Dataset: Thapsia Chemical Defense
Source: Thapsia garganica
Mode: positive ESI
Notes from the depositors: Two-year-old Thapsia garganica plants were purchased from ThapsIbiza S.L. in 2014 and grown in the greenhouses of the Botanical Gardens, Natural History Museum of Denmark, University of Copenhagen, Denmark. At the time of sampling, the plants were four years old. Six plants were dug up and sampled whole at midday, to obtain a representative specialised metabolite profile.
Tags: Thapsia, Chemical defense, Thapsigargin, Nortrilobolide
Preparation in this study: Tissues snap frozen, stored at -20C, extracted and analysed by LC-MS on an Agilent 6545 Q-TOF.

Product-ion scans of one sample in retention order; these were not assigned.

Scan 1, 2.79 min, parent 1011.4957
big peaks (>25%): 83.0099 111.0414 157.1014 179.0832 249.0887 327.1564 | mid-size peaks (5-25%): 111.0052 239.1041 267.0981 267.1349 355.1514 415.1721 | small peaks (<5%): 111.0954 250.0921

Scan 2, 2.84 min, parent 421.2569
big peaks (>25%): 43.0535 57.0682 152.8987 153.0642 172.0881 | mid-size peaks (5-25%): 79.0528 183.1116 397.7872 | small peaks (<5%): 153.1287 172.1369

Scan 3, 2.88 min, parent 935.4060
big peaks (>25%): 529.2410 | mid-size peaks (5-25%): 339.1570 367.1517 429.1517 935.4016 | small peaks (<5%): 123.0411 249.0886 267.0990 427.1729 530.2433

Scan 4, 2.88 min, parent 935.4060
big peaks (>25%): 123.0416 339.1566 367.1513 429.1516 529.2404 | mid-size peaks (5-25%): 179.0829 249.0886 267.0993 279.1355 427.1729 | small peaks (<5%): 83.0103 157.1004 239.1043 340.1591

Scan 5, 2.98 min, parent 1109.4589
big peaks (>25%): 515.1891 | mid-size peaks (5-25%): 515.3181 617.2562 | small peaks (<5%): 179.0672 516.1921

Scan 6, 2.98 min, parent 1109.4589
big peaks (>25%): 83.0490 179.0679 291.1227 415.1366 515.1888 515.3185 | mid-size peaks (5-25%): 457.1819 617.2565 | small peaks (<5%): 55.0536 179.1353 225.0723 281.1149 516.1905 557.2347

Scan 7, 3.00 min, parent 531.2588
big peaks (>25%): 125.0574 249.0888 341.1724 | mid-size peaks (5-25%): 83.0099 157.1011 179.0833 267.0997 281.1513 369.1674 429.1885 531.2570 | small peaks (<5%): 111.0047 239.1038 342.1758

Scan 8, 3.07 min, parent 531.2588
big peaks (>25%): 125.0571 157.1012 179.0821 249.0882 369.1678 | mid-size peaks (5-25%): 83.0096 111.0058 111.0422 217.0848 233.1161 267.1000 341.1711 | small peaks (<5%): 83.0488 431.1559

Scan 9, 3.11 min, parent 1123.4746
big peaks (>25%): 181.0833 417.1525 517.2047 629.2572 | mid-size peaks (5-25%): 83.0490 291.1229 569.2362 | small peaks (<5%): 159.1011 195.0985 227.0892 369.1308 469.1824 518.2075

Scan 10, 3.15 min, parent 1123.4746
big peaks (>25%): 517.2058 629.2575 | mid-size peaks (5-25%): 1123.4728 | small peaks (<5%): 517.3173 518.2084

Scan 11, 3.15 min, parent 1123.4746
big peaks (>25%): 83.0491 181.0831 291.1234 417.1526 517.2041 629.2573 | mid-size peaks (5-25%): 469.1848 569.2379 | small peaks (<5%): 143.0862 195.0994 215.0674 227.0893 277.1434 429.1461

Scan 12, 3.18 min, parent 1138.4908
big peaks (>25%): 529.2048 530.2084 | mid-size peaks (5-25%): 631.2739 632.2760 1138.4901 | small peaks (<5%): 529.3179 530.3198 531.2094

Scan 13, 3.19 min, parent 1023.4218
big peaks (>25%): 83.0487 181.0832 193.0831 291.1229 429.1515 517.2056 529.2050 | mid-size peaks (5-25%): 195.0984 239.0881 417.1516 517.1673 | small peaks (<5%): 171.1015 181.0470 530.2069

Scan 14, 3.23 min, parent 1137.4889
big peaks (>25%): 193.0830 291.1227 429.1515 529.2040 | mid-size peaks (5-25%): 83.0492 239.0884 631.2711 | small peaks (<5%): 471.1993 530.2076 571.2507

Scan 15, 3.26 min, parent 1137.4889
big peaks (>25%): 193.0833 291.1223 529.2039 | mid-size peaks (5-25%): 83.0484 239.0868 429.1515 631.2719 | small peaks (<5%): 215.0672 471.2002 529.3110 530.2087 571.2498

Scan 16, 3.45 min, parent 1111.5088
big peaks (>25%): 531.2201 603.2777 | mid-size peaks (5-25%): 1111.5056 | small peaks (<5%): 529.2040 530.2089 532.2243 604.2816

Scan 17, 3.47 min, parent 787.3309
big peaks (>25%): 385.1621 443.1672 787.3290 | mid-size peaks (5-25%): 341.1721 381.1664 399.1772 743.3375 | small peaks (<5%): 385.2553 386.1655

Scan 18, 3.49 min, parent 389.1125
big peaks (>25%): 149.0444 223.0635 281.0513 | mid-size peaks (5-25%): 207.0323 297.0830 355.0693 | small peaks (<5%): 167.0551 224.0643 282.0530 371.1018

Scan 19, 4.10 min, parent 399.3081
big peaks (>25%): 45.0319 107.0056 131.0481 161.1323 231.1474 399.3027 | mid-size peaks (5-25%): 92.9812 172.1723 218.1086 338.3813 | small peaks (<5%): 107.1234 131.0858

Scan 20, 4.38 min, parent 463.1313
big peaks (>25%): 223.0637 281.0513 | mid-size peaks (5-25%): 73.0464 149.0447 207.0320 266.9988 341.0176 355.0703 | small peaks (<5%): 223.1367 282.0505 297.0831

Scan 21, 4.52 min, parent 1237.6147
big peaks (>25%): 237.1457 573.2672 687.3353 | mid-size peaks (5-25%): 83.0490 291.1231 473.2144 | small peaks (<5%): 527.2618 574.2704 627.3136 688.3375

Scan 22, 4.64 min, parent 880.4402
big peaks (>25%): 270.2784 880.4373 | mid-size peaks (5-25%): 88.0749 344.2974 | small peaks (<5%): 57.0690 70.0639 71.0847 85.1006 102.0893 144.0843 268.2981 271.2816

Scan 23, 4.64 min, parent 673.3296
big peaks (>25%): 125.0567 157.1017 179.0824 249.0874 267.1570 341.1339 341.1725 369.1660 469.1801 513.2469 573.2693 575.5045 613.2995 | mid-size peaks (5-25%): 281.1495

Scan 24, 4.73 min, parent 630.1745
big peaks (>25%): 223.0631 281.0515 297.0819 355.0694 371.1012 429.0876 447.0994 | mid-size peaks (5-25%): 225.0421 299.0618 356.0715 373.0793 445.1216 595.1379 | small peaks (<5%): 372.1028

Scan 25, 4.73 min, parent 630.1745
big peaks (>25%): 223.0635 281.0513 355.0700 371.1010 | mid-size peaks (5-25%): 225.0428 297.0820 356.0706 429.0887 | small peaks (<5%): 73.0461 207.0307 266.9981 341.0175 355.1608 430.0890

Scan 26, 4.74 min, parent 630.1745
big peaks (>25%): 73.0463 207.0320 266.9987 281.0511 355.0698 | mid-size peaks (5-25%): 45.0143 147.0651 223.0629 282.0515 341.0177 356.0692 | small peaks (<5%): 265.0172 281.1330

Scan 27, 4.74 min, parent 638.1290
big peaks (>25%): 638.1291 | mid-size peaks (5-25%): 310.2334 384.3857 477.2054 566.2227 621.1451 | small peaks (<5%): 310.2999 314.1656 314.2020 384.4273 546.0855 621.2039

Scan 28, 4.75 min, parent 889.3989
big peaks (>25%): 83.0490 193.0834 245.0413 246.0488 382.1732 429.1515 483.2342 529.2047 | mid-size peaks (5-25%): 55.0534 239.0922 291.1222 347.1103 673.3004 889.3984

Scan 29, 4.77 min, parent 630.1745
big peaks (>25%): 223.0633 281.0515 297.0831 355.0699 371.1011 | mid-size peaks (5-25%): 299.0603 373.0785 429.0880 447.0979 595.1381 | small peaks (<5%): 73.0455 167.0539 225.0408 372.1008

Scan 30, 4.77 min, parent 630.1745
big peaks (>25%): 223.0626 281.0500 355.0691 371.0979 429.0875 | mid-size peaks (5-25%): 73.0466 297.0808 341.0155 356.0666 | small peaks (<5%): 83.0493 167.0563 207.0309 282.0500 372.0995

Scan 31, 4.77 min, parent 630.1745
big peaks (>25%): 73.0464 207.0315 266.9995 281.0502 355.0695 | mid-size peaks (5-25%): 147.0651 223.0633 224.0618 282.0521 339.0373 341.0156 | small peaks (<5%): 208.0292 269.9757 356.0672

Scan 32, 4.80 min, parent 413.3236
big peaks (>25%): 67.0533 | small peaks (<5%): 67.0848

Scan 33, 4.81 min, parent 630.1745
big peaks (>25%): 223.0627 281.0510 297.0826 355.0692 371.1007 | mid-size peaks (5-25%): 225.0424 299.0606 356.0677 429.0884 445.1199 447.1000 595.1360 630.1750 | small peaks (<5%): 373.0777

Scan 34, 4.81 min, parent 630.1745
big peaks (>25%): 73.0463 207.0310 266.9984 281.0508 341.0178 355.0700 | mid-size peaks (5-25%): 45.0142 74.0476 147.0657 223.0632 225.0421 | small peaks (<5%): 267.9999 342.0186 356.0708

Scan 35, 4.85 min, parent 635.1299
big peaks (>25%): 635.1284 | mid-size peaks (5-25%): 60.0428 60.0792 104.1048 217.0442 276.1939 500.4007 567.3161 | small peaks (<5%): 47.0247 59.0548 500.4292 572.4041 595.4550 617.1155

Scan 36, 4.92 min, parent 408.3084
big peaks (>25%): 81.0180 186.2207 221.1746 250.1772 266.1741 | mid-size peaks (5-25%): 94.0276 164.1043 187.2254 195.1226 206.1509 220.1660 362.3025 367.1537 406.2925

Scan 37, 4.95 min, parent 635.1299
big peaks (>25%): 635.1273 | mid-size peaks (5-25%): 506.6586 | small peaks (<5%): 186.2192 491.6640 631.2953 632.4788

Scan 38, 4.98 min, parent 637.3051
big peaks (>25%): 581.2442 637.3055 | mid-size peaks (5-25%): 469.1204 525.1854 | small peaks (<5%): 59.0484 140.0687 147.1145 189.1635 337.0237 393.3268 541.3333 581.3359 633.0981 634.0887

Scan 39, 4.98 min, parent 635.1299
big peaks (>25%): 55.0532 284.0436 439.2130 635.1292 | mid-size peaks (5-25%): 192.1468 270.9909 459.2183 497.2119 558.2484 567.3359 617.4307 619.8802 631.6303 631.9989

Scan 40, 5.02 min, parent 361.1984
big peaks (>25%): 213.1618 361.1934 | mid-size peaks (5-25%): 83.0854 274.7362 345.4271 | small peaks (<5%): 109.0614 213.2103 261.1458 273.2770 351.0527

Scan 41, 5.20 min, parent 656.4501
big peaks (>25%): 247.1307 568.3974 | mid-size peaks (5-25%): 318.1676 538.3887 569.4040 656.4490 | small peaks (<5%): 55.0177 217.1243 247.1890 248.1364 275.1247 292.1502 388.2117 568.8054

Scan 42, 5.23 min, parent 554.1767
big peaks (>25%): 223.0637 355.0709 371.1015 | mid-size peaks (5-25%): 73.0471 266.9999 281.0504 297.0824 356.0710 | small peaks (<5%): 207.0322 341.0185 355.1620 372.1022 429.0903

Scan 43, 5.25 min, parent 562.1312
big peaks (>25%): 57.0673 463.2234 562.1302 | mid-size peaks (5-25%): 206.0739 212.0245 256.7725 | small peaks (<5%): 463.3215 463.3683 559.1381

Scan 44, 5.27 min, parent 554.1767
big peaks (>25%): 223.0636 355.0706 371.1018 | mid-size peaks (5-25%): 73.0465 266.9995 281.0518 297.0826 356.0711 | small peaks (<5%): 207.0322 341.0179 372.1024 429.0892

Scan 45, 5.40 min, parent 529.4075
big peaks (>25%): 529.4083 | mid-size peaks (5-25%): 193.0835 429.1508 | small peaks (<5%): 55.0542 83.0493 291.1227

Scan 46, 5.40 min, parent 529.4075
big peaks (>25%): 529.4075 | mid-size peaks (5-25%): 83.0486 193.0826 | small peaks (<5%): 55.0528 71.0842 193.1203 291.1249 389.1523 429.1520 469.1790 495.8251

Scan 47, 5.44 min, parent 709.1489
big peaks (>25%): 709.1470 | small peaks (<5%): 224.0668 358.0682 372.0970 373.0985 374.1044 485.9789 597.4864 653.4010 705.5491

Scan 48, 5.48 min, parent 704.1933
big peaks (>25%): 355.0699 371.1017 447.1008 | mid-size peaks (5-25%): 223.0637 281.0504 297.0821 299.0649 373.0791 429.0894 445.1211 575.5048 669.1567 704.1938 | small peaks (<5%): 521.1237

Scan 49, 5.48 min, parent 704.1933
big peaks (>25%): 223.0638 281.0516 355.0712 371.1010 429.0895 | mid-size peaks (5-25%): 73.0467 225.0440 297.0817 341.0173 356.0710 372.1017 430.0855 445.1217 575.5042

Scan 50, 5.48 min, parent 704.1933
big peaks (>25%): 73.0464 207.0337 223.0640 266.9994 281.0514 341.0189 355.0702 | mid-size peaks (5-25%): 147.0647 149.0445 282.0502 429.0891 | small peaks (<5%): 45.0155 81.0699 356.0726

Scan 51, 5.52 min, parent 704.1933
big peaks (>25%): 223.0647 355.0710 371.1012 447.0987 | mid-size peaks (5-25%): 281.0512 297.0854 299.0619 372.1011 373.0806 429.0886 445.1216 575.5029 669.1544 704.1920

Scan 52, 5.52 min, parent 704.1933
big peaks (>25%): 223.0643 281.0519 355.0701 371.1013 429.0892 | mid-size peaks (5-25%): 73.0477 149.0442 297.0831 341.0183 356.0739 372.1032 430.0885 445.1187 575.5037

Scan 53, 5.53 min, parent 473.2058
big peaks (>25%): 193.0161 307.1584 | mid-size peaks (5-25%): 149.0446 177.0770 179.0003 207.0340 223.0628 233.1378 253.0196 281.0503 308.1612 | small peaks (<5%): 249.0806 267.0394 307.2491

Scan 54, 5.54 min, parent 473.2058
big peaks (>25%): 179.0012 193.0170 | mid-size peaks (5-25%): 55.0536 73.0463 121.0137 191.0014 195.0320 207.0333 281.0529 | small peaks (<5%): 133.0147 192.9794 209.0136 253.0258 265.0196

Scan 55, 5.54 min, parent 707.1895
big peaks (>25%): 707.1871 | mid-size peaks (5-25%): 223.0639 225.0596 356.0722 357.0684 374.0983 432.0911 595.4659 | small peaks (<5%): 224.0642 281.0504 355.0715 373.1004 433.0848 609.4816

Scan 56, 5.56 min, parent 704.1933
big peaks (>25%): 73.0471 207.0323 223.0633 266.9993 281.0510 341.0182 355.0692 | mid-size peaks (5-25%): 81.0696 147.0644 326.9656 429.0915 575.5055 | small peaks (<5%): 225.0449 324.9901

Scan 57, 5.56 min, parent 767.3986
big peaks (>25%): 399.1785 | mid-size peaks (5-25%): 295.1666 325.2381 339.1570 663.3877 723.4084 | small peaks (<5%): 109.1004 399.2751 400.1817

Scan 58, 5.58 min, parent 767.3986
big peaks (>25%): 723.4084 767.3976 | mid-size peaks (5-25%): 399.1784 724.4108 | small peaks (<5%): 723.5364

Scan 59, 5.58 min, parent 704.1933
big peaks (>25%): 223.0639 281.0510 355.0707 371.1009 429.0886 | mid-size peaks (5-25%): 297.0833 356.0709 445.1197 575.5027 | small peaks (<5%): 299.0619 341.0212 372.1041 447.0969 503.1094

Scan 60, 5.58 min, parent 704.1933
big peaks (>25%): 73.0469 223.0636 266.9992 281.0515 341.0186 355.0699 | mid-size peaks (5-25%): 147.0654 149.0443 207.0322 356.0693 400.9794 429.0893 | small peaks (<5%): 267.9985 282.0501

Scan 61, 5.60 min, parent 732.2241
big peaks (>25%): 46.0649 371.1009 732.2249 | mid-size peaks (5-25%): 297.0814 299.0641 355.0690 373.0805 429.0918 445.1230 447.0992 570.5103 669.1542 714.1195 | small peaks (<5%): 223.0616

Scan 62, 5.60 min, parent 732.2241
big peaks (>25%): 46.0649 355.0729 | mid-size peaks (5-25%): 223.0633 281.0517 371.1029 429.0882 552.4976 570.5068 603.5363 | small peaks (<5%): 101.0705 297.0804 516.4793 575.5063 732.2210

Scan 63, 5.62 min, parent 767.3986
big peaks (>25%): 723.4084 767.3999 | mid-size peaks (5-25%): 399.1781 724.4133 | small peaks (<5%): 195.0030 339.1584

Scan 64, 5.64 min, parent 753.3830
big peaks (>25%): 709.3934 753.3827 | mid-size peaks (5-25%): 385.1627 710.3953 | small peaks (<5%): 709.5237

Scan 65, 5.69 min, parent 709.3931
big peaks (>25%): 709.3926 | small peaks (<5%): 95.0866 302.2133 325.2384 385.1598 597.4876

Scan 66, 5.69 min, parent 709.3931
big peaks (>25%): 709.3920 | mid-size peaks (5-25%): 385.1627 | small peaks (<5%): 134.9822 177.0527 323.1625 365.2301 597.4879 665.3884

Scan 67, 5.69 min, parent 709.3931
big peaks (>25%): 385.1625 | mid-size peaks (5-25%): 323.1610 365.2293 709.3922 | small peaks (<5%): 134.9815 325.2371 339.1587 341.1715 385.2343 386.1617

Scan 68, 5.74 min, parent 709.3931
big peaks (>25%): 709.3942 | mid-size peaks (5-25%): 385.1631 597.4885 | small peaks (<5%): 186.2233 195.1354 261.2202 269.2101 365.2266 367.2538 433.0886 575.5021 666.4477 705.2924 705.6245

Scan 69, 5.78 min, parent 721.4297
big peaks (>25%): 323.1617 377.2665 385.1618 721.4283 | mid-size peaks (5-25%): 337.2717 378.2680 | small peaks (<5%): 67.0531 68.0578 83.0875 111.1171 341.1699 385.2634 386.1635 677.4421

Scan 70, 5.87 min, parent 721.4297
big peaks (>25%): 323.1617 377.2660 385.1619 721.4297 | mid-size peaks (5-25%): 120.9630 337.2752 341.1722 378.2686 609.3688 647.3925 677.4363 | small peaks (<5%): 122.9792 378.7376 441.2386

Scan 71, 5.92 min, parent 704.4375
big peaks (>25%): 325.2371 704.4366 | mid-size peaks (5-25%): 575.5034 687.4101 | small peaks (<5%): 271.1713 325.3274 326.2424 579.1033

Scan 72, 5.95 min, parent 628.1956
big peaks (>25%): 223.0638 355.0703 371.1018 | mid-size peaks (5-25%): 73.0468 266.9987 281.0517 297.0830 341.0181 356.0707 429.0891 445.1196 | small peaks (<5%): 149.0445 207.0330 372.1010

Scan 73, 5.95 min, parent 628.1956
big peaks (>25%): 73.0467 207.0325 223.0638 266.9996 281.0518 355.0701 | mid-size peaks (5-25%): 147.0656 149.0446 341.0177 | small peaks (<5%): 208.0319 265.0198 268.0010 324.9852 339.0384

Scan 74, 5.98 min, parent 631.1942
big peaks (>25%): 223.0637 224.0643 355.0702 356.0711 357.0689 358.0688 371.1014 372.1028 373.1002 374.1001 432.0884 | mid-size peaks (5-25%): 225.0616 283.0486 448.1205

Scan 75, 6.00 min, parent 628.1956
big peaks (>25%): 73.0465 207.0324 266.9995 281.0515 | mid-size peaks (5-25%): 147.0654 223.0635 341.0189 355.0704 | small peaks (<5%): 149.0450 265.0202 268.0009 282.0518 324.9862

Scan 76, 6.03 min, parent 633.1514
big peaks (>25%): 633.1513 | mid-size peaks (5-25%): 149.0616 209.0318 359.0599 | small peaks (<5%): 73.0460 211.1444 224.0636 270.0321 270.9908 344.0136 358.1812 377.1595 602.4016 631.6474

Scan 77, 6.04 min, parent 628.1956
big peaks (>25%): 73.0469 207.0322 266.9995 281.0518 | mid-size peaks (5-25%): 147.0646 223.0637 341.0175 355.0704 | small peaks (<5%): 45.0144 73.0791 149.0435 267.9993 282.0518 326.9652

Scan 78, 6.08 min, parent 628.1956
big peaks (>25%): 223.0636 281.0517 355.0706 371.1010 | mid-size peaks (5-25%): 73.0466 149.0440 266.9981 297.0841 341.0193 372.1030 415.0332 415.2560 429.0894 445.1194

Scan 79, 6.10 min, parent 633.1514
big peaks (>25%): 633.1499 | small peaks (<5%): 60.0435 229.1816 357.0658 358.0689 515.3041

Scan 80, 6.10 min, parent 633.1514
big peaks (>25%): 633.1480 | mid-size peaks (5-25%): 89.0602 137.0954 200.0888 223.0656 247.1644 257.1793 304.3253 308.2171 381.2781 534.3803 | small peaks (<5%): 134.9810 290.2089 307.1863

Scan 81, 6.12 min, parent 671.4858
big peaks (>25%): 335.2189 671.4858 | mid-size peaks (5-25%): 336.2221 391.2448 | small peaks (<5%): 73.0470 81.0707 111.1173 133.0506 257.2247 303.2314 320.9427 352.2500 390.2314 490.3632

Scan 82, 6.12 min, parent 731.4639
big peaks (>25%): 407.2409 731.4716 | mid-size peaks (5-25%): 59.0476 81.0684 83.0851 156.9646 325.2384 | small peaks (<5%): 46.0652 79.0520 97.0640 153.1266 295.2280 475.2155 599.3899

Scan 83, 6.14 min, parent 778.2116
big peaks (>25%): 223.0639 281.0511 355.0690 371.1024 429.0880 445.1198 | mid-size peaks (5-25%): 73.0463 207.0303 224.0612 225.0409 266.9983 297.0827 341.0168 430.0882

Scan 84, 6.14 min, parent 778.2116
big peaks (>25%): 73.0466 207.0324 223.0647 266.9990 281.0510 341.0186 355.0709 | mid-size peaks (5-25%): 147.0656 224.0621 297.0837 324.9857 342.0146 429.0872 | small peaks (<5%): 399.2318

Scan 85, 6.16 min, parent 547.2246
big peaks (>25%): 193.0168 223.0640 253.0194 267.0354 281.0505 307.1575 355.0703 | mid-size peaks (5-25%): 115.0933 207.0324 233.1388 297.0827 309.0818 356.0694 371.0986

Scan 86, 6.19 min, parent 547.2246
big peaks (>25%): 223.0633 233.1374 307.1579 355.0696 371.1002 381.1758 | mid-size peaks (5-25%): 251.1524 253.0188 297.0830 308.1568 365.1439 366.1439 397.1086 529.2069

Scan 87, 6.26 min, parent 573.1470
big peaks (>25%): 73.0455 209.0270 237.1429 329.9585 411.2701 | mid-size peaks (5-25%): 57.0722 165.0968 237.1867 281.8159 527.3601 527.4803 545.3657 545.3918 573.1424

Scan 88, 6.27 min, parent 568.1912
big peaks (>25%): 281.0508 371.1017 503.1071 519.1395 | mid-size peaks (5-25%): 223.0641 237.0796 297.0838 355.0691 445.1221 | small peaks (<5%): 163.0594 266.9988 341.0187 372.1016 568.1896

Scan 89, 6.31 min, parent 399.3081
big peaks (>25%): 107.0840 399.3029 | mid-size peaks (5-25%): 65.6254 107.1181

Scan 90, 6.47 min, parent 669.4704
big peaks (>25%): 669.4713 | mid-size peaks (5-25%): 43.0536 69.0677 73.0467 83.0841 209.0284 266.9988 333.2014 343.0166 357.0607 389.2321 541.3809 543.3599 623.4493

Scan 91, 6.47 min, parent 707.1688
big peaks (>25%): 707.1707 | small peaks (<5%): 73.0474 74.0097 75.0423 109.0996 285.0570 326.9876 345.0121 346.0092 358.0670 358.4001 383.2416 703.2745 703.8798
